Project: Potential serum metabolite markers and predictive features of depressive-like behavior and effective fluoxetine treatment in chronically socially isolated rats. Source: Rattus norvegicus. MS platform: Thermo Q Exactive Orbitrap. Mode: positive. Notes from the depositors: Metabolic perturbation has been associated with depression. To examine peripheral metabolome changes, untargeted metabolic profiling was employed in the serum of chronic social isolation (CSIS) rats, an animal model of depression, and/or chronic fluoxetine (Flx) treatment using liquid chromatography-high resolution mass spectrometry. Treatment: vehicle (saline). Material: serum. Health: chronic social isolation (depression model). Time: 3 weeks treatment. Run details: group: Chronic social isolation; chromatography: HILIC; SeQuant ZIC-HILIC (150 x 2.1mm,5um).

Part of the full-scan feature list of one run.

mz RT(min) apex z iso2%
144.057 2.10 1.4e5 - -
207.041 2.10 1.3e5 - -
89.038 2.10 1.2e5 - -
83.052 2.10 1.1e5 - -
127.021 2.10 1.1e5 - -
143.072 2.10 1.0e5 - -
142.065 2.10 9.7e4 - -
125.007 2.10 9.5e4 - -
184.033 2.10 9.3e4 - -
82.042 2.10 7.1e4 - -
223.075 2.10 6.3e4 - -
163.025 2.10 5.8e4 - -
98.999 2.10 4.9e4 - -
65.038 2.10 3.8e4 - -
165.046 2.15 1.5e6 - -
374.137 2.15 1.5e6 - -
151.030 2.15 1.0e6 1 33
153.070 2.15 7.7e5 1 -
248.083 2.15 7.5e5 1 38
84.057 2.15 7.0e5 - -
141.010 2.15 7.0e5 1 30
115.054 2.15 6.7e5 1 -
60.045 2.15 6.6e5 - -
129.069 2.15 6.1e5 1 -
140.026 2.15 5.8e5 1 38
154.077 2.15 5.2e5 1 15
143.085 2.15 4.1e5 1 -
64.016 2.15 3.7e5 - -
144.093 2.15 3.5e5 - -
225.075 2.15 2.7e5 - -
172.088 2.15 2.6e5 - -
293.104 2.15 2.5e5 - -
209.043 2.15 1.9e5 - -
137.014 2.15 1.3e5 - -
226.105 2.15 1.1e5 - -
226.042 2.15 1.1e5 - -
138.009 2.15 1.0e5 - -
154.023 2.15 9.9e4 - -
136.061 2.15 9.3e4 - -
149.015 2.15 8.4e4 - -
182.985 2.15 8.0e4 - -
542.823 2.15 6.8e4 - -
103.053 2.15 5.8e4 - -
91.053 2.15 5.4e4 - -
128.062 2.21 1.2e6 1 -
225.081 2.21 1.2e6 - -
447.158 2.21 8.1e5 1 62
138.994 2.21 7.4e5 - -
534.144 2.21 4.6e5 - -
168.080 2.21 4.3e5 - -
224.101 2.21 3.5e5 - -
207.065 2.21 3.4e5 - -
116.062 2.21 3.1e5 - -
125.010 2.21 3.0e5 - -
224.062 2.21 2.9e5 - -
130.077 2.21 2.4e5 - -
152.026 2.21 2.3e5 - -
242.153 2.21 2.3e5 - -
178.041 2.21 2.1e5 - -
219.174 2.21 1.8e5 - -
170.081 2.21 1.7e5 - -
114.010 2.21 1.3e5 - -
246.065 2.21 1.1e5 - -
77.038 2.21 1.1e5 - -
170.096 2.21 1.1e5 - -
127.053 2.21 9.3e4 - -
171.080 2.21 7.2e4 - -
180.039 2.21 6.6e4 - -
221.128 2.21 6.5e4 - -
67.053 2.21 5.3e4 - -
227.078 2.26 4.1e5 - -
226.143 2.31 1.4e5 - -
564.357 2.31 1.3e5 - -
141.102 2.31 1.1e5 - -
236.083 2.31 8.6e4 - -
98.060 2.37 2.9e5 - -
454.209 2.37 2.1e5 - -
160.096 2.37 1.2e5 - -
134.081 2.37 7.9e4 - -
110.020 2.37 6.5e4 - -
388.132 2.37 6.3e4 - -
83.070 2.37 5.5e4 - -
67.029 2.37 2.5e4 - -
267.115 2.43 9.4e5 1 3
231.133 2.43 5.0e5 - -
440.193 2.43 3.5e5 - -
198.076 2.43 3.4e5 - -
195.076 2.43 2.1e5 - -
125.071 2.43 2.0e5 - -
212.103 2.43 1.8e5 - -
282.119 2.43 1.7e5 - -
484.220 2.43 1.4e5 - -
309.099 2.43 7.8e4 - -
269.149 2.43 7.8e4 - -
141.113 2.43 4.3e4 - -
121.065 2.43 4.0e4 - -
287.159 2.43 4.0e4 - -
129.102 2.43 2.9e4 - -
102.055 2.43 2.8e4 - -
83.045 2.43 1.9e4 - -
116.070 2.48 8.4e5 - -
110.060 2.48 6.9e5 - -
217.118 2.48 6.8e5 1 -
190.016 2.48 5.2e5 - -
261.144 2.48 3.6e5 1 -
238.107 2.48 2.4e5 - -
146.081 2.48 2.1e5 - -
112.075 2.48 8.0e4 - -
199.107 2.48 7.0e4 - -
283.126 2.48 4.9e4 - -
189.123 2.48 3.6e4 - -
178.086 2.48 2.2e4 - -
281.149 2.54 6.9e5 1 -
167.073 2.54 2.6e5 - -
202.107 2.54 1.4e5 - -
96.044 2.54 1.4e5 - -
279.082 2.54 1.3e5 - -
264.143 2.54 1.2e5 - -
236.058 2.54 6.0e4 - -
126.055 2.54 5.8e4 - -
108.081 2.54 4.2e4 - -
71.060 2.54 2.6e4 - -
144.982 2.59 1.5e6 1 -
86.060 2.59 9.8e5 - -
307.074 2.59 4.4e5 - -
161.092 2.59 2.9e5 - -
168.076 2.59 2.8e5 - -
267.097 2.59 2.5e5 - -
329.988 2.59 2.4e5 - -
88.076 2.59 2.0e5 - -
162.076 2.59 1.1e5 - -
245.113 2.59 8.8e4 - -
370.367 2.59 7.8e4 - -
151.075 2.59 7.4e4 - -
608.384 2.59 7.1e4 - -
126.066 2.59 7.0e4 - -
83.068 2.59 7.0e4 - -
250.128 2.59 6.3e4 - -
209.092 2.59 6.2e4 - -
390.335 2.59 4.5e4 - -
195.068 2.59 4.5e4 - -
244.117 2.59 4.1e4 - -
128.107 2.59 3.5e4 - -
144.102 2.59 3.0e4 - -
96.057 2.59 2.3e4 - -
170.080 2.65 3.1e5 - -
331.986 2.65 3.1e5 - -
113.034 2.65 1.9e5 - -
206.102 2.65 1.7e5 - -
626.461 2.65 1.1e5 - -
601.264 2.65 8.5e4 - -
183.076 2.65 7.2e4 - -
252.053 2.65 6.9e4 - -
627.533 2.65 5.7e4 - -
212.149 2.65 4.8e4 - -
85.039 2.65 4.5e4 - -
171.138 2.65 4.5e4 - -
322.131 2.65 4.2e4 - -
284.221 2.65 3.5e4 - -
158.117 2.65 2.7e4 - -
132.048 2.70 3.3e5 - -
221.110 2.70 2.7e5 1 26
373.134 2.70 2.6e5 - -
108.048 2.70 2.4e5 - -
90.037 2.70 2.0e5 - -
172.040 2.70 1.8e5 - -
210.148 2.70 1.7e5 - -
429.371 2.70 1.0e5 1 -
375.130 2.70 9.2e4 - -
256.073 2.70 9.0e4 - -
203.117 2.70 7.4e4 - -
120.081 2.70 7.4e4 - -
188.091 2.70 5.1e4 - -
71.013 2.70 2.9e4 - -
147.076 2.76 1.1e6 - -
251.084 2.76 5.9e5 - -
255.133 2.76 5.2e5 - -
144.065 2.76 4.9e5 1 -
245.095 2.76 4.6e5 1 -
127.039 2.76 4.2e5 - -
598.430 2.76 2.7e5 1 10
289.091 2.76 2.3e5 - -
181.097 2.76 2.2e5 - -
152.070 2.76 1.1e5 - -
72.081 2.76 1.1e5 - -
405.371 2.76 9.1e4 - -
227.102 2.76 6.6e4 - -
384.119 2.76 6.5e4 - -
83.066 2.76 5.6e4 - -
424.113 2.76 5.4e4 - -
243.079 2.76 4.3e4 - -
151.096 2.76 4.3e4 - -
338.341 2.76 4.0e4 - -
133.105 2.76 3.9e4 - -
119.089 2.76 3.8e4 - -
147.983 2.76 3.8e4 - -
200.091 2.76 3.7e4 - -
303.231 2.76 3.3e4 - -
294.227 2.76 3.0e4 - -
235.089 2.76 2.8e4 - -
86.023 2.76 2.5e4 - -
97.039 2.76 2.2e4 - -
447.382 2.76 1.8e4 - -
163.050 2.81 1.1e6 - -
276.126 2.81 8.8e5 - -
140.034 2.81 5.8e5 - -
116.070 2.81 4.8e5 - -
105.042 2.81 2.8e5 - -
301.175 2.81 2.1e5 1 -
247.128 2.81 2.1e5 - -
124.075 2.81 1.3e5 - -
228.195 2.81 1.2e5 - -
182.081 2.81 1.2e5 - -
173.085 2.81 1.1e5 - -
229.118 2.81 1.1e5 - -
154.050 2.81 9.0e4 - -
281.105 2.81 8.5e4 - -
174.076 2.81 6.2e4 - -
210.076 2.81 5.2e4 - -
186.076 2.81 4.8e4 - -
272.185 2.81 4.8e4 - -
136.075 2.81 4.8e4 - -
220.118 2.81 4.6e4 - -
111.055 2.81 4.4e4 - -
267.171 2.81 4.3e4 - -
244.190 2.81 4.3e4 - -
123.080 2.81 3.7e4 - -
313.138 2.81 3.5e4 - -
100.112 2.81 3.3e4 - -
130.061 2.81 2.8e4 - -
154.069 2.81 2.7e4 - -
290.159 2.81 2.5e4 - -
124.100 2.81 2.1e4 - -
132.081 2.81 2.1e4 - -
166.049 2.87 1.2e6 - -
400.115 2.87 6.9e5 1 22
414.130 2.87 2.5e5 - -
208.096 2.87 2.5e5 - -
168.065 2.87 2.2e5 - -
154.086 2.87 2.1e5 - -
204.086 2.87 1.8e5 - -
282.144 2.87 1.0e5 - -
384.346 2.87 4.8e4 - -
139.119 2.87 4.1e4 - -
142.086 2.87 4.0e4 - -
103.955 2.87 3.7e4 - -
188.037 2.87 3.2e4 - -
144.982 2.92 1.5e6 - -
148.075 2.92 8.1e5 - -
171.076 2.92 3.9e5 - -
195.112 2.92 3.5e5 - -
148.039 2.92 3.2e5 - -
84.044 2.92 2.6e5 - -
170.117 2.92 2.6e5 - -
70.065 2.92 9.4e4 - -
126.018 2.97 1.2e6 - -
116.053 2.97 6.8e5 - -
145.032 2.97 4.0e5 - -
83.057 2.97 2.9e5 - -
120.065 2.97 2.0e5 - -
317.061 3.03 9.6e5 - -
168.061 3.03 4.3e5 - -
64.016 3.03 3.8e5 - -
99.026 3.03 2.6e5 - -
83.058 3.08 5.7e5 - -
357.156 3.08 2.8e5 - -
360.361 3.13 1.6e6 - -
115.053 3.13 1.3e6 - -
238.057 3.13 1.2e6 - -
238.142 3.13 6.8e5 - -
238.133 3.13 6.2e5 - -
83.058 3.13 5.9e5 - -
138.994 3.13 5.4e5 - -
125.010 3.13 4.8e5 - -
114.010 3.13 4.4e5 - -
101.037 3.13 3.3e5 - -
240.055 3.13 3.1e5 - -
137.014 3.13 3.0e5 - -
101.071 3.13 2.0e5 - -
127.007 3.13 2.0e5 - -
98.999 3.13 1.9e5 - -
185.120 3.13 1.9e5 - -
142.065 3.13 1.6e5 - -
77.038 3.13 1.4e5 - -
238.122 3.19 1.5e6 - -
140.026 3.19 1.3e6 - -
238.072 3.19 1.1e6 - -
238.061 3.19 9.3e5 - -
238.069 3.19 9.0e5 - -
152.062 3.19 3.2e5 - -
237.091 3.19 3.1e5 - -
91.053 3.19 2.3e5 - -
91.950 3.19 2.2e5 - -
138.009 3.19 2.0e5 - -
67.054 3.19 2.0e5 - -
67.053 3.19 1.1e5 - -
83.052 3.19 1.1e5 - -
141.010 3.24 1.4e6 - -
115.054 3.24 1.2e6 - -
129.070 3.24 1.1e6 1 -
153.069 3.24 1.1e6 1 -
116.061 3.24 9.5e5 - -
168.080 3.24 8.0e5 - -
143.085 3.24 7.6e5 - -
144.093 3.24 7.5e5 - -
154.077 3.24 7.4e5 - -
118.065 3.24 6.7e5 - -
130.077 3.24 5.9e5 - -
177.046 3.24 5.1e5 - -
172.088 3.24 4.1e5 - -
142.023 3.24 4.1e5 - -
154.041 3.24 3.9e5 - -
144.056 3.24 3.8e5 - -
143.007 3.24 3.5e5 - -
140.991 3.24 3.3e5 - -
127.053 3.24 2.8e5 - -
149.014 3.24 2.7e5 - -
142.077 3.24 2.6e5 - -
60.274 3.24 2.5e5 - -
167.039 3.24 2.5e5 - -
141.069 3.24 2.2e5 - -
89.038 3.24 2.1e5 - -
130.065 3.24 2.0e5 - -
157.088 3.24 1.7e5 - -
475.190 3.29 1.3e6 1 58
587.173 3.29 9.8e5 - -
238.126 3.29 8.4e5 - -
719.192 3.29 6.5e5 - -
248.083 3.29 5.3e5 - -
238.051 3.29 5.1e5 - -
182.036 3.29 3.1e5 - -
192.057 3.29 2.5e5 - -
115.050 3.29 2.1e5 - -
179.025 3.29 1.7e5 - -
61.039 3.35 1.1e6 - -
84.057 3.35 7.0e5 - -
264.053 3.35 5.5e5 - -
375.209 3.35 4.5e5 - -
67.042 3.35 2.9e5 - -
148.075 3.40 4.9e5 - -
640.440 3.45 8.0e5 1 -
227.102 3.45 4.8e5 - -
61.044 3.45 4.7e5 - -
170.117 3.45 4.5e5 - -
184.060 3.45 3.4e5 - -
61.047 3.45 2.6e5 - -
120.065 3.45 1.4e5 - -
350.268 3.45 1.0e5 - -
284.330 3.51 1.3e6 - -
103.063 3.51 1.0e6 - -
61.043 3.51 7.9e5 - -
102.062 3.51 6.7e5 - -
219.174 3.51 2.6e5 - -
488.062 3.51 1.8e5 - -
194.117 3.51 1.0e5 - -
88.112 3.51 8.8e4 - -
270.315 3.56 5.8e5 - -
102.070 3.56 5.5e5 - -
102.061 3.56 2.7e5 - -
272.258 3.56 8.9e4 - -
139.050 3.61 1.4e6 - -
314.341 3.61 1.1e6 1 -
104.107 3.61 8.4e5 - -
128.062 3.61 5.7e5 - -
61.035 3.61 3.1e5 - -
402.130 3.61 3.0e5 - -
151.060 3.61 2.6e5 - -
370.366 3.61 1.5e5 - -
390.335 3.61 1.4e5 - -
123.085 3.61 1.4e5 - -
227.078 3.61 1.3e5 - -
612.408 3.61 5.6e4 - -
196.060 3.66 1.2e6 - -
363.209 3.66 7.9e5 - -
253.048 3.66 7.8e5 - -
244.027 3.66 4.8e5 - -
342.335 3.66 2.7e5 - -
244.190 3.66 2.6e5 - -
134.060 3.66 2.6e5 - -
334.236 3.66 2.2e5 - -
366.336 3.66 2.1e5 - -
88.075 3.66 1.7e5 - -
164.070 3.66 1.0e5 - -
102.091 3.66 9.8e4 - -
272.294 3.72 4.9e5 - -
256.262 3.72 1.9e5 - -
64.569 3.78 9.1e5 - -
105.066 3.78 1.8e5 - -
244.263 3.83 6.9e5 - -
221.070 3.83 5.9e5 - -
60.045 3.83 5.8e5 - -
149.071 3.83 4.0e5 - -
61.052 3.83 3.9e5 - -
122.027 3.83 8.8e4 - -
254.093 3.88 1.5e6 - -
147.091 3.88 1.2e6 - -
77.038 3.88 8.4e5 - -
103.053 3.88 5.1e5 - -
118.065 3.88 3.9e5 - -
191.063 3.88 3.8e5 - -
